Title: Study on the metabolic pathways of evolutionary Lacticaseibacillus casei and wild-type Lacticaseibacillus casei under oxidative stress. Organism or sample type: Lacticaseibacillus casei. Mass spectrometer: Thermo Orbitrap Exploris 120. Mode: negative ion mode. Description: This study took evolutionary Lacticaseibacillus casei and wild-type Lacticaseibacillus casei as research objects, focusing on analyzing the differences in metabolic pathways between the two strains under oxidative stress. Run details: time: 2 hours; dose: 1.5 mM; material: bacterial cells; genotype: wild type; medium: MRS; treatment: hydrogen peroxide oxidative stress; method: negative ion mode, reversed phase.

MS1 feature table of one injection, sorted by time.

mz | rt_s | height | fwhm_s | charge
469.204 | 33 | 4.3e5 | 2 | -
331.163 | 33 | 3.9e5 | 2 | -
355.072 | 33 | 1.8e6 | 1 | -
395.054 | 33 | 1.7e6 | 1 | -
463.042 | 33 | 1.5e6 | 1 | -
411.031 | 33 | 1.3e6 | 1 | -
423.060 | 33 | 1.2e6 | 1 | -
371.050 | 33 | 1.1e6 | 1 | -
257.919 | 33 | 9.7e5 | 1 | -
264.147 | 33 | 9.1e5 | 3 | -
239.115 | 33 | 8.3e5 | 3 | -
270.107 | 33 | 8.1e5 | 2 | -
273.111 | 33 | 8.1e5 | 2 | -
309.167 | 33 | 5.5e5 | 1 | -
336.030 | 33 | 4.3e5 | 1 | -
378.917 | 33 | 2.9e6 | 1 | -
310.931 | 33 | 2.2e6 | 1 | -
229.081 | 33 | 1.6e6 | 3 | -
446.905 | 33 | 1.4e6 | 1 | -
430.929 | 33 | 1.2e6 | 1 | -
479.018 | 33 | 1.2e6 | 1 | -
547.005 | 33 | 7.5e5 | 1 | -
531.029 | 33 | 7.4e5 | 1 | -
393.894 | 33 | 7.1e5 | 1 | -
439.036 | 33 | 7.1e5 | 1 | -
325.907 | 33 | 7.0e5 | 1 | -
157.012 | 33 | 5.9e5 | 3 | -
507.024 | 33 | 5.8e5 | 1 | -
284.123 | 33 | 5.6e5 | 2 | -
347.216 | 33 | 5.1e5 | 3 | -
326.904 | 33 | 5.0e5 | 2 | -
122.025 | 33 | 5.0e5 | 9 | -
350.156 | 33 | 4.7e5 | 3 | -
293.087 | 33 | 4.7e5 | 3 | -
279.071 | 33 | 4.6e5 | 2 | -
566.904 | 33 | 4.1e5 | 1 | -
443.127 | 33 | 1.6e6 | 3 | 1
511.114 | 33 | 1.1e6 | 2 | -
514.892 | 33 | 1.0e6 | 1 | -
394.891 | 33 | 9.8e5 | 2 | -
369.198 | 33 | 9.8e5 | 4 | -
102.957 | 33 | 9.5e5 | 3 | -
530.867 | 33 | 8.6e5 | 2 | -
462.879 | 33 | 7.8e5 | 1 | -
582.879 | 33 | 7.6e5 | 1 | -
598.854 | 33 | 7.4e5 | 1 | -
297.068 | 33 | 7.1e5 | 2 | -
145.098 | 33 | 6.4e5 | 3 | -
361.123 | 33 | 6.3e5 | 2 | -
505.173 | 33 | 6.3e5 | 3 | -
493.999 | 33 | 5.8e5 | 2 | -
650.867 | 33 | 5.1e5 | 1 | -
545.155 | 33 | 5.1e5 | 1 | -
380.007 | 33 | 4.4e5 | 2 | -
306.919 | 33 | 4.2e5 | 3 | -
409.868 | 33 | 4.2e5 | 1 | -
238.932 | 33 | 4.1e5 | 2 | -
630.967 | 33 | 4.0e5 | 1 | -
349.061 | 34 | 2.4e6 | 2 | 1
417.048 | 34 | 2.2e6 | 2 | -
501.010 | 34 | 2.0e6 | 2 | -
281.073 | 34 | 1.6e6 | 3 | -
426.012 | 34 | 8.5e5 | 3 | -
437.186 | 34 | 7.0e5 | 3 | -
365.056 | 34 | 5.8e5 | 2 | -
446.058 | 34 | 5.5e5 | 3 | -
579.101 | 34 | 4.9e5 | 3 | -
666.842 | 34 | 4.5e5 | 1 | -
629.115 | 34 | 4.1e5 | 1 | -
513.042 | 34 | 3.2e6 | 3 | 1
568.997 | 34 | 1.9e6 | 2 | 1
433.022 | 34 | 1.6e6 | 2 | -
595.075 | 34 | 6.0e5 | 3 | -
199.070 | 34 | 5.0e5 | 2 | -
924.908 | 34 | 4.6e5 | 2 | -
765.091 | 34 | 4.1e5 | 2 | -
561.987 | 34 | 4.1e5 | 1 | -
725.110 | 34 | 4.1e5 | 2 | -
636.984 | 34 | 1.9e6 | 2 | -
652.958 | 34 | 1.7e6 | 2 | -
704.972 | 34 | 1.6e6 | 2 | 1
290.037 | 34 | 1.5e6 | 3 | -
656.886 | 34 | 1.4e6 | 2 | -
358.025 | 34 | 1.3e6 | 3 | -
788.933 | 34 | 1.3e6 | 2 | -
804.906 | 34 | 1.2e6 | 2 | -
516.984 | 34 | 1.1e6 | 2 | -
365.035 | 34 | 1.1e6 | 3 | -
772.959 | 34 | 1.0e6 | 2 | -
856.920 | 34 | 9.1e5 | 2 | -
527.088 | 34 | 8.9e5 | 2 | -
872.894 | 34 | 8.6e5 | 2 | -
395.981 | 34 | 5.7e5 | 2 | -
697.103 | 34 | 5.6e5 | 2 | -
663.062 | 34 | 5.3e5 | 1 | -
244.032 | 34 | 5.2e5 | 3 | -
238.024 | 34 | 5.0e5 | 3 | -
679.035 | 34 | 4.4e5 | 1 | -
731.049 | 34 | 4.3e5 | 1 | -
532.958 | 34 | 4.0e5 | 1 | -
588.898 | 34 | 3.3e6 | 2 | 1
664.991 | 34 | 3.2e6 | 2 | 1
740.847 | 34 | 2.2e6 | 2 | -
732.979 | 34 | 2.1e6 | 2 | -
581.030 | 34 | 2.1e6 | 3 | 1
720.946 | 34 | 1.8e6 | 2 | -
649.017 | 34 | 1.4e6 | 2 | -
584.970 | 34 | 1.3e6 | 2 | -
668.931 | 34 | 1.3e6 | 1 | -
736.919 | 34 | 1.2e6 | 2 | -
800.965 | 34 | 1.2e6 | 2 | -
808.835 | 34 | 9.4e5 | 2 | -
509.974 | 34 | 8.8e5 | 2 | -
441.986 | 34 | 8.8e5 | 3 | -
717.004 | 34 | 8.6e5 | 2 | -
820.876 | 34 | 8.0e5 | 2 | -
840.946 | 34 | 7.7e5 | 2 | -
373.999 | 34 | 7.6e5 | 3 | -
577.961 | 34 | 7.1e5 | 2 | -
888.867 | 34 | 7.0e5 | 1 | -
459.100 | 34 | 7.0e5 | 3 | -
600.944 | 34 | 6.9e5 | 1 | -
391.113 | 34 | 6.8e5 | 3 | -
868.955 | 34 | 6.5e5 | 2 | -
814.778 | 34 | 6.4e5 | 1 | -
848.770 | 34 | 6.3e5 | 1 | -
593.935 | 34 | 6.2e5 | 2 | -
448.996 | 34 | 6.1e5 | 2 | -
680.847 | 34 | 6.1e5 | 2 | -
312.019 | 34 | 5.9e5 | 3 | -
940.883 | 34 | 5.7e5 | 2 | -
956.854 | 34 | 5.0e5 | 1 | -
729.910 | 34 | 4.6e5 | 1 | -
327.993 | 34 | 4.6e5 | 3 | -
463.968 | 34 | 4.5e5 | 2 | -
894.799 | 34 | 3.9e5 | 1 | -
810.925 | 34 | 3.9e5 | 2 | -
788.769 | 35 | 3.3e6 | 2 | 1
748.953 | 35 | 2.8e6 | 2 | 1
824.809 | 35 | 2.2e6 | 2 | 1
816.940 | 35 | 1.9e6 | 2 | -
908.770 | 35 | 1.9e6 | 2 | 1
924.744 | 35 | 1.7e6 | 2 | -
892.796 | 35 | 1.2e6 | 2 | -
738.801 | 35 | 1.1e6 | 1 | 1
940.717 | 35 | 1.1e6 | 1 | -
798.801 | 35 | 9.9e5 | 1 | -
752.889 | 35 | 9.4e5 | 2 | -
884.928 | 35 | 9.4e5 | 2 | -
832.796 | 35 | 9.3e5 | 1 | -
780.782 | 35 | 9.3e5 | 1 | -
764.809 | 35 | 9.1e5 | 1 | -
730.814 | 35 | 9.0e5 | 1 | -
992.734 | 35 | 8.9e5 | 1 | -
858.755 | 35 | 8.8e5 | 1 | -
848.890 | 35 | 8.4e5 | 2 | -
794.868 | 35 | 7.8e5 | 2 | -
378.071 | 35 | 7.8e5 | 3 | -
746.788 | 35 | 7.8e5 | 1 | -
714.841 | 35 | 7.5e5 | 1 | -
760.873 | 35 | 7.2e5 | 2 | -
810.842 | 35 | 6.9e5 | 1 | -
828.861 | 35 | 6.9e5 | 1 | -
952.914 | 35 | 6.8e5 | 1 | -
722.828 | 35 | 6.6e5 | 1 | -
724.873 | 35 | 6.6e5 | 2 | -
525.948 | 35 | 6.4e5 | 1 | -
738.754 | 35 | 6.3e5 | 1 | -
968.890 | 35 | 6.2e5 | 2 | -
836.850 | 35 | 6.2e5 | 1 | 1
786.879 | 35 | 6.0e5 | 1 | -
854.868 | 35 | 5.9e5 | 1 | -
790.815 | 35 | 5.8e5 | 1 | -
870.841 | 35 | 5.2e5 | 1 | -
956.692 | 35 | 4.8e5 | 1 | -
661.922 | 35 | 4.7e5 | 2 | -
946.814 | 35 | 4.6e5 | 1 | -
657.122 | 35 | 4.4e5 | 2 | -
744.900 | 35 | 4.2e5 | 1 | -
521.147 | 35 | 4.1e5 | 3 | -
722.945 | 35 | 4.0e5 | 2 | -
584.806 | 35 | 3.2e6 | 2 | -
364.870 | 35 | 3.0e6 | 2 | -
409.015 | 35 | 2.7e6 | 2 | -
856.757 | 35 | 2.6e6 | 2 | -
696.939 | 35 | 2.6e6 | 2 | -
516.819 | 35 | 2.4e6 | 2 | -
764.927 | 35 | 2.3e6 | 2 | 1
628.952 | 35 | 2.2e6 | 2 | -
872.731 | 35 | 1.8e6 | 1 | -
832.916 | 35 | 1.7e6 | 2 | -
804.743 | 35 | 1.6e6 | 1 | -
560.964 | 35 | 1.6e6 | 2 | -
736.756 | 35 | 1.5e6 | 2 | -
900.902 | 35 | 1.2e6 | 1 | -
492.976 | 35 | 1.1e6 | 2 | -
586.806 | 35 | 1.1e6 | 1 | -
282.907 | 35 | 1.0e6 | 2 | -
916.878 | 35 | 1.0e6 | 1 | -
780.900 | 35 | 9.7e5 | 2 | -
654.793 | 35 | 9.3e5 | 2 | -
712.914 | 35 | 8.7e5 | 1 | -
806.789 | 35 | 8.2e5 | 1 | 1
888.704 | 35 | 7.2e5 | 1 | -
976.757 | 35 | 7.1e5 | 2 | -
518.817 | 35 | 6.8e5 | 1 | -
768.862 | 35 | 6.2e5 | 2 | -
820.716 | 35 | 6.1e5 | 1 | -
806.741 | 35 | 5.9e5 | 1 | -
223.053 | 35 | 5.9e5 | 3 | -
726.880 | 35 | 5.8e5 | 1 | -
366.868 | 35 | 5.7e5 | 2 | -
822.762 | 35 | 5.5e5 | 1 | -
453.159 | 35 | 5.5e5 | 2 | -
874.729 | 35 | 5.1e5 | 1 | -
630.950 | 35 | 5.0e5 | 1 | -
698.937 | 35 | 4.7e5 | 1 | -
174.102 | 35 | 4.2e5 | 3 | -
878.914 | 35 | 4.0e5 | 2 | -
131.083 | 35 | 3.3e6 | 3 | -
335.158 | 35 | 1.9e6 | 2 | -
341.027 | 35 | 1.4e6 | 2 | -
403.145 | 35 | 1.0e6 | 3 | -
434.855 | 35 | 1.0e6 | 2 | -
448.832 | 35 | 9.0e5 | 2 | -
644.926 | 35 | 6.6e5 | 1 | -
600.781 | 35 | 6.1e5 | 1 | -
834.914 | 35 | 5.3e5 | 1 | -
589.135 | 35 | 4.9e5 | 3 | -
296.883 | 35 | 4.9e5 | 2 | -
411.013 | 35 | 4.7e5 | 2 | -
670.767 | 35 | 4.1e5 | 1 | -
490.837 | 36 | 3.3e6 | 1 | -
474.863 | 36 | 2.5e6 | 1 | -
558.825 | 36 | 2.0e6 | 1 | -
506.811 | 36 | 2.0e6 | 1 | -
307.998 | 36 | 1.7e6 | 1 | -
542.851 | 36 | 1.6e6 | 1 | -
458.889 | 36 | 1.1e6 | 1 | -
375.986 | 36 | 1.1e6 | 1 | -
459.947 | 36 | 1.1e6 | 1 | -
370.836 | 36 | 1.0e6 | 1 | -
534.982 | 36 | 8.5e5 | 1 | -
602.969 | 36 | 6.9e5 | 2 | -
550.956 | 36 | 6.2e5 | 1 | -
424.848 | 36 | 5.5e5 | 1 | -
286.875 | 36 | 2.7e6 | 1 | -
361.051 | 36 | 2.4e6 | 1 | -
377.025 | 36 | 2.1e6 | 1 | -
222.000 | 36 | 2.1e6 | 1 | -
178.072 | 36 | 1.9e6 | 2 | -
240.010 | 36 | 1.6e6 | 1 | -
445.013 | 36 | 1.5e6 | 1 | -
237.974 | 36 | 1.4e6 | 1 | -
309.038 | 36 | 1.4e6 | 1 | -
186.939 | 36 | 1.2e6 | 1 | -
429.039 | 36 | 9.2e5 | 1 | -
300.932 | 36 | 8.9e5 | 1 | -
418.971 | 36 | 7.8e5 | 1 | -
564.790 | 36 | 5.9e5 | 1 | -
368.878 | 36 | 2.8e6 | 1 | -
352.904 | 36 | 2.3e6 | 1 | -
186.039 | 36 | 2.3e6 | 2 | -
74.025 | 36 | 1.8e6 | 2 | -
239.968 | 36 | 1.4e6 | 1 | -
258.070 | 36 | 9.9e5 | 2 | -
214.934 | 36 | 6.8e5 | 1 | -
454.927 | 36 | 4.8e5 | 4 | -
202.084 | 36 | 3.3e6 | 1 | -
161.057 | 36 | 3.0e6 | 1 | -
205.083 | 36 | 2.6e6 | 1 | -
345.020 | 36 | 2.2e6 | 1 | -
253.131 | 36 | 2.1e6 | 1 | -
145.062 | 36 | 1.9e6 | 1 | -
188.068 | 36 | 1.5e6 | 1 | -
576.804 | 36 | 1.5e6 | 1 | -
319.126 | 36 | 1.3e6 | 1 | -
202.012 | 36 | 1.1e6 | 1 | -
114.020 | 36 | 6.6e5 | 1 | -
363.982 | 37 | 3.3e6 | 1 | -
229.023 | 37 | 3.0e6 | 1 | -
369.058 | 37 | 2.7e6 | 1 | -
128.035 | 37 | 2.5e6 | 3 | -
586.995 | 37 | 2.4e6 | 1 | -
668.774 | 37 | 2.3e6 | 1 | -
124.007 | 37 | 2.0e6 | 2 | -
293.099 | 37 | 1.9e6 | 3 | -
711.220 | 37 | 1.3e6 | 2 | -
236.078 | 37 | 1.2e6 | 2 | -
162.041 | 37 | 1.0e6 | 1 | -
531.111 | 37 | 8.1e5 | 1 | -
250.093 | 37 | 3.0e6 | 3 | -
391.076 | 37 | 3.0e6 | 2 | -
565.013 | 37 | 2.8e6 | 1 | -
246.073 | 37 | 2.4e6 | 2 | -
312.026 | 37 | 2.3e6 | 2 | -
386.131 | 37 | 2.1e6 | 3 | -
608.837 | 37 | 2.1e6 | 4 | -
392.060 | 37 | 1.9e6 | 3 | -
182.013 | 37 | 1.5e6 | 3 | -
656.040 | 37 | 1.4e6 | 1 | -
258.039 | 37 | 1.3e6 | 3 | -
558.062 | 37 | 1.3e6 | 3 | -
300.049 | 37 | 1.2e6 | 4 | -
446.048 | 37 | 1.1e6 | 2 | -
171.041 | 37 | 9.9e5 | 1 | -
115.004 | 37 | 9.4e5 | 1 | -
272.065 | 37 | 2.8e6 | 2 | -
164.039 | 37 | 2.3e6 | 2 | -
648.004 | 37 | 2.1e6 | 1 | -
287.029 | 37 | 1.9e6 | 3 | -
292.072 | 37 | 1.8e6 | 3 | -
242.080 | 37 | 1.5e6 | 3 | -
322.055 | 37 | 1.5e6 | 3 | -
862.172 | 37 | 1.3e6 | 3 | -
175.025 | 37 | 1.2e6 | 5 | -
494.969 | 37 | 9.2e5 | 2 | -
142.975 | 38 | 2.3e6 | 5 | -
102.056 | 38 | 1.8e6 | 3 | -
181.060 | 38 | 1.7e6 | 5 | -
460.063 | 38 | 1.7e6 | 2 | -
175.073 | 38 | 1.5e6 | 4 | -
273.049 | 38 | 1.1e6 | 2 | -
357.104 | 38 | 1.1e6 | 3 | -
239.034 | 38 | 8.8e5 | 2 | -
534.136 | 38 | 7.3e5 | 1 | -
291.049 | 38 | 5.9e5 | 2 | -
453.102 | 38 | 3.3e6 | 2 | -
171.007 | 38 | 3.0e6 | 3 | -
605.957 | 38 | 2.7e6 | 3 | -
488.878 | 38 | 2.1e6 | 3 | -
701.192 | 38 | 1.7e6 | 3 | -
294.928 | 38 | 1.5e6 | 4 | -
627.938 | 38 | 1.5e6 | 3 | -
307.044 | 38 | 1.4e6 | 2 | -
634.056 | 38 | 1.4e6 | 3 | -
355.065 | 38 | 1.4e6 | 4 | -
168.991 | 38 | 9.5e5 | 4 | -
176.057 | 38 | 9.5e5 | 3 | -
286.024 | 38 | 9.1e5 | 3 | -
358.066 | 38 | 8.5e5 | 3 | -
278.028 | 38 | 8.4e5 | 3 | -
333.059 | 38 | 3.2e6 | 2 | -
424.069 | 38 | 2.9e6 | 2 | -
229.012 | 38 | 2.6e6 | 4 | -
797.093 | 38 | 1.8e6 | 3 | -
327.094 | 38 | 1.7e6 | 1 | -
488.162 | 38 | 1.5e6 | 4 | -
85.030 | 38 | 1.4e6 | 15 | -
268.983 | 38 | 1.3e6 | 4 | -
342.000 | 38 | 1.2e6 | 3 | -
326.989 | 38 | 1.1e6 | 4 | -
454.976 | 38 | 1.1e6 | 3 | -
190.072 | 38 | 1.0e6 | 3 | -
551.079 | 38 | 9.6e5 | 2 | -
410.003 | 38 | 2.7e6 | 2 | -
391.110 | 38 | 2.6e6 | 2 | -
539.139 | 38 | 2.6e6 | 4 | -
345.104 | 38 | 2.6e6 | 3 | -
361.099 | 38 | 2.4e6 | 3 | -
292.044 | 38 | 2.0e6 | 3 | -
331.089 | 38 | 1.9e6 | 2 | -
925.246 | 38 | 1.7e6 | 3 | -
673.160 | 38 | 1.6e6 | 3 | -
346.045 | 38 | 1.5e6 | 4 | -
388.148 | 38 | 1.2e6 | 3 | -
216.030 | 38 | 1.2e6 | 2 | -
959.147 | 38 | 1.1e6 | 3 | -
279.048 | 38 | 1.1e6 | 1 | -
261.038 | 38 | 1.0e6 | 1 | -
243.018 | 38 | 8.4e5 | 4 | -
95.014 | 38 | 8.3e5 | 5 | -
703.189 | 38 | 7.2e5 | 3 | -
301.044 | 39 | 2.9e6 | 2 | -
375.115 | 39 | 2.2e6 | 4 | -
304.044 | 39 | 2.2e6 | 3 | -
486.125 | 39 | 1.5e6 | 2 | -
259.014 | 39 | 1.4e6 | 3 | -
250.973 | 39 | 1.3e6 | 3 | -
429.103 | 39 | 7.2e5 | 1 | -
285.019 | 39 | 2.5e6 | 2 | -
331.055 | 39 | 2.3e6 | 3 | -
301.014 | 39 | 1.6e6 | 2 | -
242.044 | 39 | 1.6e6 | 3 | -
413.074 | 39 | 1.6e6 | 1 | -
99.009 | 39 | 1.4e6 | 3 | -
328.035 | 39 | 1.4e6 | 4 | -
243.039 | 39 | 1.3e6 | 3 | -
365.120 | 39 | 1.3e6 | 3 | -
639.767 | 39 | 1.2e6 | 3 | -
162.049 | 39 | 1.2e6 | 9 | -
504.053 | 39 | 1.1e6 | 2 | -
541.137 | 39 | 1.1e6 | 3 | -
290.028 | 39 | 1.0e6 | 4 | -
125.024 | 39 | 7.5e5 | 5 | -
484.098 | 39 | 2.2e6 | 1 | -
360.097 | 39 | 2.1e6 | 2 | -
463.098 | 39 | 2.0e6 | 1 | -
432.103 | 39 | 1.6e6 | 1 | -
388.076 | 39 | 1.6e6 | 2 | -
